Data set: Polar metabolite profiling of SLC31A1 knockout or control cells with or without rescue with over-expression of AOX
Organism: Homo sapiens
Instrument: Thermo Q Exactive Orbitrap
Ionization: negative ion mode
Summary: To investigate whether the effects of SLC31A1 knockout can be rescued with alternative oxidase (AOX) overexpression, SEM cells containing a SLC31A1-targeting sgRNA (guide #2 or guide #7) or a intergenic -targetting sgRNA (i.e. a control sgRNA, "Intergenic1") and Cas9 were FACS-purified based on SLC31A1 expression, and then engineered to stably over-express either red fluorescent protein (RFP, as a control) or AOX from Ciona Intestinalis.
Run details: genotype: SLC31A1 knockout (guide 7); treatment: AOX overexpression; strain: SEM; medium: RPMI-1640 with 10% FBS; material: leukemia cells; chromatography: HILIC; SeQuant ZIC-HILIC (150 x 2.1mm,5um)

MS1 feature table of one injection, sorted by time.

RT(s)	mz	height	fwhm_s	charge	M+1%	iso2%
465	311.008	8.8e4	4	-	-	-
465	447.077	8.7e4	16	-	-	-
465	455.086	8.0e4	7	-	-	-
465	329.052	7.7e4	3	-	-	-
465	363.057	7.7e4	9	-	-	-
467	366.074	6.2e5	9	-	-	-
467	425.095	2.2e5	22	-	-	-
467	321.083	1.4e5	15	-	-	-
467	349.059	1.2e5	24	-	-	-
467	125.007	9.4e4	7	-	-	-
467	247.995	7.5e4	10	-	-	-
467	395.045	7.5e4	3	-	-	-
468	71.014	6.2e5	7	-	-	-
468	267.072	1.9e5	10	-	-	-
468	266.999	1.7e5	12	-	-	-
468	365.073	1.6e5	16	-	-	-
468	109.041	1.1e5	7	-	-	-
468	309.048	1.0e5	7	-	-	-
470	291.053	9.1e5	10	-	-	-
470	196.055	7.0e5	13	-	-	-
470	446.991	6.6e5	8	1	15	-
470	353.054	4.2e5	12	-	-	-
470	167.021	3.5e5	9	-	-	-
470	220.984	2.7e5	3	-	-	-
470	365.084	2.1e5	6	-	-	-
470	212.057	1.9e5	10	-	-	-
470	247.063	1.8e5	10	-	-	-
470	441.089	1.7e5	18	1	10	-
470	365.014	1.7e5	10	-	-	-
470	153.031	1.6e5	27	-	-	-
470	341.074	1.3e5	4	-	-	-
470	231.032	9.8e4	6	-	-	-
470	85.009	9.0e4	6	-	-	-
471	349.040	1.3e6	12	1	12	-
471	397.063	8.8e4	12	-	-	-
471	201.052	1.1e6	12	-	-	-
471	219.051	8.9e5	18	-	-	-
471	515.035	4.8e5	4	1	16	-
471	369.086	3.0e5	7	1	9	-
471	290.057	2.8e5	12	-	-	-
471	293.069	2.2e5	4	-	-	-
471	407.084	2.0e5	24	-	-	-
471	394.009	1.7e5	7	-	-	-
471	359.084	1.6e5	7	-	-	-
471	275.022	1.3e5	4	-	-	-
471	449.008	1.1e5	3	-	-	-
471	248.047	9.9e4	15	-	-	-
471	378.076	9.8e4	4	-	-	-
471	275.998	9.7e4	3	-	-	-
471	412.110	8.8e4	4	-	-	-
471	381.105	7.4e4	4	-	-	-
473	135.023	1.4e6	9	-	-	-
473	185.009	1.2e6	13	-	-	-
473	263.058	8.4e5	9	1	3	-
473	211.002	5.4e5	15	-	-	-
473	249.042	4.1e5	13	-	-	-
473	276.987	3.4e5	4	-	-	-
473	309.054	3.4e5	6	-	-	-
473	229.987	2.6e5	4	-	-	-
473	260.992	2.1e5	4	-	-	-
473	325.058	1.8e5	6	-	-	-
473	459.100	1.5e5	22	-	-	-
473	275.013	1.2e5	3	-	-	-
473	343.068	8.6e4	4	-	-	-
473	230.987	8.6e4	4	-	-	-
473	383.029	8.4e4	3	-	-	-
474	339.075	1.5e6	10	1	14	-
474	341.019	1.3e6	9	1	16	-
474	228.994	1.1e6	18	-	-	-
474	167.045	9.3e5	12	-	-	-
474	155.000	8.6e5	12	-	-	-
474	162.968	7.0e5	10	-	-	-
474	338.078	5.9e5	7	-	-	-
474	292.068	4.6e5	15	-	-	-
474	135.012	4.6e5	7	-	-	-
474	354.069	3.9e5	12	-	-	-
474	487.040	3.8e5	10	-	-	-
474	195.811	2.8e5	9	-	-	-
474	418.996	2.7e5	10	-	-	-
474	351.056	2.5e5	9	-	-	-
474	373.062	2.4e5	3	-	-	-
474	371.030	2.1e5	7	1	11	-
474	197.055	2.0e5	9	-	-	-
474	347.062	1.6e5	4	-	-	-
474	331.088	1.5e5	4	-	-	-
474	322.995	1.3e5	4	-	-	-
474	323.026	1.3e5	4	-	-	-
474	245.078	1.1e5	7	-	-	-
474	322.001	1.1e5	10	-	-	-
474	503.105	9.7e4	3	-	-	-
474	318.987	9.3e4	4	-	-	-
475	281.058	4.1e5	4	-	-	-
476	300.066	3.9e5	4	-	-	-
476	323.009	3.3e5	7	-	-	-
476	101.004	1.7e5	6	-	-	-
476	405.087	1.5e5	4	-	-	-
476	428.096	1.5e5	4	-	-	-
476	383.084	1.3e5	6	-	-	-
476	455.116	1.3e5	9	-	-	-
476	241.036	1.2e5	6	-	-	-
